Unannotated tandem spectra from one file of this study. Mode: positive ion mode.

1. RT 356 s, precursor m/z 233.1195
95.087/30, 97.091/34, 117.072/26, 121.029/19, 121.031/100, 121.033/26, 121.041/24, 122.035/12, 149.057/37, 149.059/97, 149.061/25, 149.063/39, 149.065/37, 155.088/10, 159.113/28, 205.125/44

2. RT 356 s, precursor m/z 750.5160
101.061/16, 101.063/12, 102.069/12, 103.075/12, 103.076/35, 103.078/23, 115.077/13, 117.093/27, 117.095/11, 124.075/32, 129.094/14, 133.087/7, 133.089/28, 133.092/9, 133.094/10, 145.088/11, 161.117/8, 206.111/9, 221.098/13, 235.159/7, 246.098/10, 261.174/6, 365.272/12, 634.126/11, 710.062/7, 714.005/6, 716.414/5, 734.507/5, 748.505/8, 750.508/31, 750.513/19, 750.517/52, 750.521/100, 750.526/41

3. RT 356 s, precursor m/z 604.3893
101.060/38, 117.057/29, 124.082/40, 127.078/35, 173.085/52, 221.140/30, 389.749/33, 520.291/39, 586.017/16, 595.890/68, 596.874/49, 604.387/100

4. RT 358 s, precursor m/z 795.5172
102.066/6, 102.069/27, 109.080/31, 115.077/33, 118.078/11, 121.088/23, 124.082/36, 130.094/24, 133.085/41, 133.087/81, 133.089/30, 157.086/23, 173.119/29, 252.184/28, 323.212/16, 374.744/40, 383.129/32, 505.042/25, 505.074/12, 569.351/34, 616.910/23, 654.422/32, 744.934/13, 750.742/21, 793.485/29, 795.512/44, 795.516/61, 795.521/100, 795.525/34

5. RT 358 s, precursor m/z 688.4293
103.078/28, 109.078/34, 115.075/33, 117.053/37, 129.072/70, 133.083/29, 133.089/52, 133.092/24, 133.094/34, 166.091/41, 177.115/31, 177.117/39, 235.161/27, 237.162/31, 246.143/24, 257.163/29, 283.168/31, 337.707/37, 351.245/25, 356.205/27, 370.215/26, 435.262/23, 436.265/27, 495.805/28, 543.329/24, 573.866/25, 606.876/29, 680.908/31, 686.449/46, 686.453/43, 686.458/36, 686.462/32, 686.466/63, 688.426/100, 688.430/42, 688.434/47

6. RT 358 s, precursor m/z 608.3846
100.118/39, 111.116/37, 124.084/38, 127.078/47, 129.092/35, 133.083/45, 133.089/53, 133.091/32, 175.135/33, 237.165/40, 242.160/39, 250.163/38, 261.172/34, 287.699/32, 290.192/70, 294.691/39, 316.211/44, 329.874/55, 331.728/45, 332.223/44, 340.232/39, 341.881/39, 346.725/44, 350.887/38, 363.911/45, 391.048/56, 397.918/52, 445.793/40, 449.785/33, 484.818/43, 506.670/33, 573.325/32, 592.392/34, 595.107/50, 604.387/100, 606.701/45

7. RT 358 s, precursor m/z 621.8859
101.061/32, 102.069/66, 109.078/37, 116.086/32, 127.082/29, 129.092/37, 133.089/46, 178.109/37, 221.137/42, 221.140/53, 283.184/44, 288.198/36, 309.725/37, 314.210/38, 322.727/42, 325.215/41, 327.179/34, 388.923/43, 463.311/39, 484.804/54, 487.808/39, 531.824/29, 553.338/34, 608.828/45, 611.412/29, 612.909/29, 613.880/38, 613.884/37, 614.381/48, 619.739/45, 619.913/68, 619.924/100, 619.936/38, 620.153/32, 621.885/31, 621.893/31

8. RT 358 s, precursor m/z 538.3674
101.061/100, 102.068/82, 103.041/35, 103.076/75, 109.076/47, 131.075/44, 133.087/74, 133.089/92, 177.117/48, 180.105/36, 184.123/43, 202.124/34, 221.140/34, 239.143/44, 245.167/43, 250.161/53, 257.170/43, 266.188/38, 268.162/36, 270.855/44, 272.175/42, 287.179/39, 299.873/36, 301.194/44, 302.207/43, 310.192/40, 315.859/45, 324.711/41, 381.245/41, 381.248/37, 395.225/41, 418.792/36, 515.849/37, 520.295/40, 530.356/50, 530.859/36

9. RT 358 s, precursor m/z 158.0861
103.055/50, 104.062/25, 106.066/19, 115.055/55, 115.057/78, 115.058/18, 116.052/17, 116.067/16, 117.057/15, 117.059/10, 118.068/24, 130.065/12, 130.067/68, 131.069/24, 131.071/18, 140.051/9, 141.060/20, 142.008/7, 158.086/100, 158.088/30

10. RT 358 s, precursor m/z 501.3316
102.069/85, 133.085/33, 133.087/36, 133.089/60, 134.090/31, 146.097/40, 175.118/71, 177.108/15, 177.115/100, 210.118/31, 212.065/11, 219.126/32, 221.140/33, 221.142/40, 243.152/37, 254.146/32, 286.192/30, 302.201/55, 314.802/15, 324.213/23, 358.242/21, 380.764/10, 404.769/25, 411.262/21, 414.270/32, 427.712/19, 457.104/20, 470.304/19, 484.313/24

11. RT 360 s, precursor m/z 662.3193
119.088/16, 158.106/13, 367.956/6, 419.215/13, 459.195/8, 460.191/10, 563.236/12, 588.284/5, 595.350/11, 617.264/17, 630.288/8, 631.300/20, 632.293/22, 632.305/13, 633.306/5, 634.309/7, 660.300/9, 662.320/100

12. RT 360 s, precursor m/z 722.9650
101.063/17, 102.068/41, 103.070/27, 109.075/20, 115.075/20, 124.082/24, 124.084/18, 124.086/20, 133.087/100, 133.089/72, 136.079/18, 147.103/19, 147.105/21, 177.115/26, 177.117/19, 178.121/16, 219.140/19, 266.176/20, 295.693/20, 339.233/17, 361.747/28, 373.750/21, 390.757/20, 397.244/32, 454.793/21, 463.791/23, 477.818/16, 603.886/17, 631.903/17, 691.946/20, 712.967/23, 713.959/31, 715.463/23, 721.456/22, 722.964/18, 722.972/29

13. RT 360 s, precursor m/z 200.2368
116.137/10, 116.144/7, 184.851/8, 200.239/100, 200.241/99

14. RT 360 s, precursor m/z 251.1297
104.102/15, 104.109/22, 104.117/7, 120.058/9, 121.029/70, 121.031/100, 122.031/7, 123.082/9, 133.072/13, 136.064/9, 136.066/10, 136.924/10, 140.976/8, 149.055/7, 149.059/13, 149.061/28, 149.063/29, 149.065/7, 150.066/9, 152.956/11, 166.081/9, 167.107/11, 174.857/13, 193.066/10, 205.120/17, 205.123/67, 205.125/16, 205.127/16, 206.129/19, 221.116/8, 230.069/7, 233.113/8, 233.118/37, 233.120/58, 233.123/14, 234.140/10

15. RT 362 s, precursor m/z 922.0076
641.449/18, 675.447/22, 722.437/25, 752.579/25, 780.452/18, 783.390/4, 806.577/8, 838.381/9, 842.440/5, 851.408/20, 870.339/9, 922.007/100, 922.021/92

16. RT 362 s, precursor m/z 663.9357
101.061/24, 103.078/17, 124.080/21, 127.087/16, 129.092/26, 131.073/13, 133.085/13, 133.087/94, 133.089/53, 221.137/16, 264.174/19, 309.711/13, 316.719/13, 329.728/14, 335.860/15, 363.233/15, 376.247/15, 398.265/14, 422.246/16, 448.797/18, 456.307/13, 475.986/14, 478.319/16, 522.864/13, 533.301/13, 640.717/14, 642.054/15, 654.919/13, 655.432/14, 655.914/15, 658.073/15, 658.089/15, 663.932/13, 663.936/18, 663.940/20, 663.944/100

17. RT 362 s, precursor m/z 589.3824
102.068/22, 103.076/17, 109.078/17, 133.087/100, 133.089/24, 177.127/18, 195.115/26, 221.145/17, 246.146/20, 246.148/28, 250.161/17, 252.159/23, 259.176/22, 264.179/23, 265.171/21, 269.847/20, 270.187/26, 279.183/25, 279.695/17, 280.693/22, 302.190/22, 302.698/20, 315.211/22, 315.859/22, 324.210/18, 326.219/17, 339.233/17, 353.740/17, 367.232/17, 397.266/22, 406.255/26, 407.939/20, 485.813/19, 554.368/18, 579.714/25, 584.721/21

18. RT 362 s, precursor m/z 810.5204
97.066/36, 115.077/31, 124.084/48, 129.092/42, 131.073/39, 133.085/30, 133.087/100, 133.091/93, 133.092/31, 146.091/35, 146.095/43, 152.102/37, 192.142/17, 205.073/29, 235.154/50, 295.696/43, 323.212/30, 324.230/40, 327.193/27, 352.247/29, 397.247/33, 423.829/41, 498.945/25, 535.156/40, 557.364/22, 592.200/22, 601.411/15, 698.442/37, 717.777/22, 763.858/18, 774.952/24, 803.022/14, 808.467/27, 810.509/77, 810.527/77, 810.531/84

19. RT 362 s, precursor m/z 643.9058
97.059/20, 102.068/13, 102.069/19, 103.078/14, 133.087/54, 133.089/57, 141.057/19, 142.083/16, 177.115/26, 252.187/15, 279.186/25, 290.170/13, 312.188/17, 318.844/21, 331.722/19, 339.230/16, 339.719/19, 344.724/17, 363.221/18, 364.708/13, 383.244/15, 398.259/13, 417.296/13, 425.284/14, 525.317/16, 595.890/14, 635.890/14, 636.396/16, 636.412/15, 641.909/17, 641.930/38, 641.934/22, 641.938/55, 643.897/13, 643.905/100, 643.909/56

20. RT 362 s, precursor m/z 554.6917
101.060/42, 101.061/35, 102.068/100, 103.039/44, 103.076/80, 124.082/36, 131.075/35, 133.085/39, 133.087/54, 139.085/59, 147.073/35, 156.930/55, 177.115/88, 221.137/36, 221.140/92, 234.149/42, 243.155/43, 255.167/50, 261.157/49, 284.185/40, 286.184/47, 286.192/37, 290.170/50, 311.220/39, 316.216/37, 334.214/56, 342.270/42, 345.693/36, 352.226/44, 368.238/39, 399.266/40, 429.784/40, 433.076/35, 451.248/39, 529.352/43, 541.268/44

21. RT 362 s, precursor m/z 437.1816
110.026/37, 118.051/40, 155.063/35, 163.098/53, 228.081/38, 282.132/15, 305.068/25, 337.089/42, 337.092/11, 337.094/52, 338.102/29, 338.105/100, 351.043/28, 351.153/42, 369.118/6, 369.127/34, 373.402/5, 378.162/46, 380.070/27, 390.145/52, 396.901/6, 405.167/13, 406.172/40

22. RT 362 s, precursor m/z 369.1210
95.085/49, 97.099/39, 98.988/44, 105.059/39, 107.056/48, 107.087/25, 121.066/41, 123.125/35, 147.084/35, 169.041/44, 173.073/46, 181.127/32, 235.207/25, 277.222/43, 295.223/51, 295.226/46, 295.228/66, 295.234/100, 296.231/25, 296.237/25, 307.091/45, 327.133/31, 334.202/46

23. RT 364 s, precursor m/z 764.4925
103.076/17, 103.078/9, 106.098/12, 117.093/20, 131.071/17, 131.073/26, 133.089/20, 139.018/22, 147.100/11, 147.103/18, 147.105/38, 177.115/12, 205.109/17, 233.178/17, 291.183/8, 437.279/9, 497.323/12, 689.458/3, 728.298/8, 733.347/8, 744.024/12, 747.472/11, 762.400/5, 764.482/17, 764.491/32, 764.496/36, 764.500/100

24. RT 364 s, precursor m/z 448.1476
97.104/28, 109.103/15, 125.096/12, 209.071/16, 227.130/33, 245.140/20, 336.175/17, 348.062/14, 348.112/10, 349.065/20, 358.125/15, 379.097/19, 397.250/20, 415.235/15, 415.245/18, 416.892/10, 417.121/20, 417.128/100, 417.134/35, 417.141/45, 417.176/38, 417.183/27, 418.135/82, 418.200/8, 435.147/20, 448.145/40

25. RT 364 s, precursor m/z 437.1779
136.926/12, 185.072/18, 214.098/18, 254.098/11, 265.096/19, 265.107/12, 294.092/12, 320.143/18, 337.089/13, 337.092/19, 337.094/19, 337.109/14, 338.099/28, 338.102/100, 338.105/31, 338.108/17, 338.114/20, 339.105/17, 350.153/16, 351.165/11, 354.689/13, 356.125/15, 356.686/25, 375.148/20, 375.236/17, 393.126/12, 393.198/13, 401.251/16, 405.164/12, 406.160/11, 406.163/18, 406.166/16, 406.169/11, 407.167/9, 419.031/10, 437.183/11

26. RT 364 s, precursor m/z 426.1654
168.064/14, 168.066/15, 171.072/16, 181.080/17, 195.060/15, 196.061/15, 198.084/14, 203.080/14, 220.053/15, 222.048/15, 265.066/15, 267.043/22, 293.047/33, 293.052/17, 294.048/15, 298.081/14, 308.064/42, 308.067/51, 308.070/100, 308.075/19, 309.074/91, 309.077/82, 310.081/29, 326.077/34, 326.079/61, 326.082/48, 326.088/14, 327.088/24, 328.097/14, 358.105/22, 358.108/15, 376.128/17, 377.137/32, 395.140/14, 395.152/20, 426.171/15

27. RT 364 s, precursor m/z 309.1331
114.919/6, 130.890/16, 148.899/18, 157.053/7, 199.075/15, 210.850/15, 226.892/26, 248.955/21, 263.930/13, 273.190/18, 290.119/11, 291.199/10, 309.133/100, 309.136/18

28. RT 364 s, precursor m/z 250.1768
105.962/3, 120.066/12, 148.086/20, 168.860/17, 186.830/6, 195.120/20, 227.063/15, 250.178/100

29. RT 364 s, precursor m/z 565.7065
101.060/60, 102.071/45, 103.075/59, 113.058/52, 124.084/55, 133.089/62, 133.091/58, 179.125/56, 199.129/67, 211.141/87, 265.846/51, 266.849/51, 268.159/61, 268.162/44, 273.193/50, 279.178/43, 280.184/69, 289.178/59, 297.677/53, 302.701/46, 314.213/49, 315.859/64, 325.198/63, 329.220/56, 329.886/46, 338.890/53, 358.239/56, 371.216/53, 395.253/45, 414.270/46, 436.285/41, 451.963/100, 483.788/49, 560.042/52, 561.692/50, 565.707/45

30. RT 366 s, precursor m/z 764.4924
95.085/11, 103.046/38, 117.057/33, 134.035/20, 168.109/40, 203.127/27, 205.111/11, 219.130/22, 263.150/15, 360.201/45, 367.232/11, 394.182/24, 409.248/24, 423.302/21, 441.144/26, 467.286/22, 479.177/22, 526.343/43, 664.946/12, 747.516/20, 748.492/18, 764.500/100

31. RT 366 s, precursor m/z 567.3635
102.068/44, 103.039/69, 103.041/42, 103.078/46, 109.081/44, 124.082/49, 124.084/89, 133.089/97, 151.057/44, 155.102/41, 177.113/57, 177.115/100, 195.115/40, 217.128/69, 235.154/56, 239.123/45, 250.163/42, 276.220/49, 280.190/49, 283.147/47, 287.691/45, 309.711/68, 324.213/57, 324.882/45, 328.888/48, 335.868/46, 346.728/47, 359.239/43, 362.911/47, 376.257/47, 393.731/72, 490.296/45, 560.356/52, 560.700/42, 561.041/54, 561.340/42

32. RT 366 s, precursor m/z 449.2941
101.061/23, 103.041/24, 127.077/17, 128.062/22, 131.071/21, 133.087/34, 142.936/17, 147.107/13, 177.115/100, 177.117/14, 195.128/18, 199.109/46, 212.132/38, 221.069/22, 239.140/21, 249.137/8, 250.156/54, 265.168/24, 271.185/27, 294.702/21, 297.683/16, 329.805/20, 331.852/22, 334.780/20, 351.692/20, 362.794/13, 366.817/18, 368.817/19, 384.835/17, 385.245/16, 386.241/23, 387.718/11, 396.275/25, 409.907/14

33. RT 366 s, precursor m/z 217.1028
100.917/10, 134.070/22, 135.930/14, 155.071/18, 156.963/3, 157.965/13, 176.932/20, 217.105/100

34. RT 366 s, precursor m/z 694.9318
102.069/15, 103.076/16, 103.083/15, 117.093/13, 133.087/71, 133.089/52, 133.091/26, 134.086/19, 147.102/13, 153.105/14, 206.138/17, 213.141/14, 213.146/16, 239.133/22, 268.216/14, 286.689/14, 303.205/17, 310.209/14, 325.213/12, 346.728/14, 382.755/17, 404.772/13, 546.331/13, 617.362/14, 684.434/12, 684.463/17, 692.470/27, 692.474/12, 692.957/22, 692.965/100, 692.969/70, 692.973/40, 694.934/44, 694.938/27

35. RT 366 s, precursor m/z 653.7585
102.069/67, 109.073/36, 109.075/62, 124.084/30, 131.075/42, 133.087/92, 133.089/83, 133.103/31, 242.160/40, 287.696/45, 288.190/37, 293.694/32, 294.187/59, 294.859/55, 298.193/46, 319.196/33, 321.195/32, 328.891/36, 333.887/36, 336.213/34, 340.725/39, 353.238/34, 358.239/34, 374.233/32, 382.254/31, 422.948/42, 426.279/36, 426.948/41, 427.951/36, 428.939/37, 461.799/32, 648.086/38, 653.755/59, 653.759/42, 653.763/100, 653.767/46

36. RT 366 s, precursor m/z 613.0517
103.042/43, 110.077/53, 133.085/99, 133.087/99, 133.089/79, 153.103/43, 177.115/54, 178.117/38, 202.121/53, 205.148/58, 211.146/44, 230.150/77, 245.138/71, 261.172/40, 262.827/43, 268.159/41, 274.136/60, 287.945/43, 295.696/43, 316.205/55, 317.198/53, 338.884/50, 340.883/43, 343.889/50, 344.897/54, 363.242/45, 364.919/43, 398.767/43, 406.268/45, 438.268/50, 482.969/46, 585.849/49, 603.832/38, 606.039/46, 611.384/100, 611.420/40

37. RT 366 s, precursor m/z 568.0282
103.041/52, 109.078/47, 133.087/65, 133.089/58, 135.105/48, 147.069/43, 177.125/51, 188.107/45, 195.111/53, 202.106/42, 207.784/81, 225.786/69, 230.150/57, 272.188/42, 286.844/50, 296.196/44, 302.218/43, 305.678/51, 314.877/51, 318.203/50, 320.689/42, 327.190/46, 335.226/45, 337.861/42, 339.230/43, 353.909/60, 361.251/51, 365.898/46, 368.921/50, 404.915/52, 422.655/51, 472.963/80, 560.375/100, 562.355/50, 562.693/47

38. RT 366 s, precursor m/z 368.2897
95.053/47, 95.090/31, 107.090/19, 123.121/34, 133.065/34, 165.129/21, 295.226/29, 295.228/54, 295.231/100, 295.234/36, 295.237/62, 296.226/34, 328.154/5, 368.290/34, 368.293/22

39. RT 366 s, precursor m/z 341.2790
95.062/6, 95.088/9, 97.105/14, 125.100/11, 171.103/10, 279.233/12, 299.236/2, 341.280/25, 341.282/100

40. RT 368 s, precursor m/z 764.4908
95.084/47, 102.069/51, 102.071/54, 103.075/55, 103.076/100, 103.078/96, 103.079/58, 117.057/51, 117.059/44, 123.121/41, 124.080/47, 133.087/41, 133.089/37, 147.103/43, 171.060/48, 175.097/44, 175.102/65, 177.113/58, 189.118/44, 191.132/56, 219.126/38, 229.159/44, 379.236/57, 433.767/58, 550.354/98, 690.396/31, 727.406/53, 745.352/36, 747.507/38, 747.511/53, 762.478/28, 764.482/26, 764.491/56, 764.496/87, 764.500/65

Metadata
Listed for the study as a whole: Penicillium atramentosum, Vibrio cholerae O1 biovar El Tor
MS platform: timsTOF fleX
Study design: Raw timsTOF fleX data were converted to open formats (mzML, imzML) with the TIMSCONVERT workflow to preserve ion mobility data. Samples include extracts from Penicillium atramentosum and Vibrio cholerae, alongside a methanol solvent control.
Preparation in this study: LC-TIMS-MS/MS and MALDI-TIMS-qTOF imaging on a timsTOF fleX; samples at 1 mg/mL in methanol.
Method: timsTOF fleX
Data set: TIMSCONVERT Raw Data LC-TIMS-MS/MS MALDI-TIMS-qTOF-DD MAALDI-TIMS-qTOF-IMS
MassIVE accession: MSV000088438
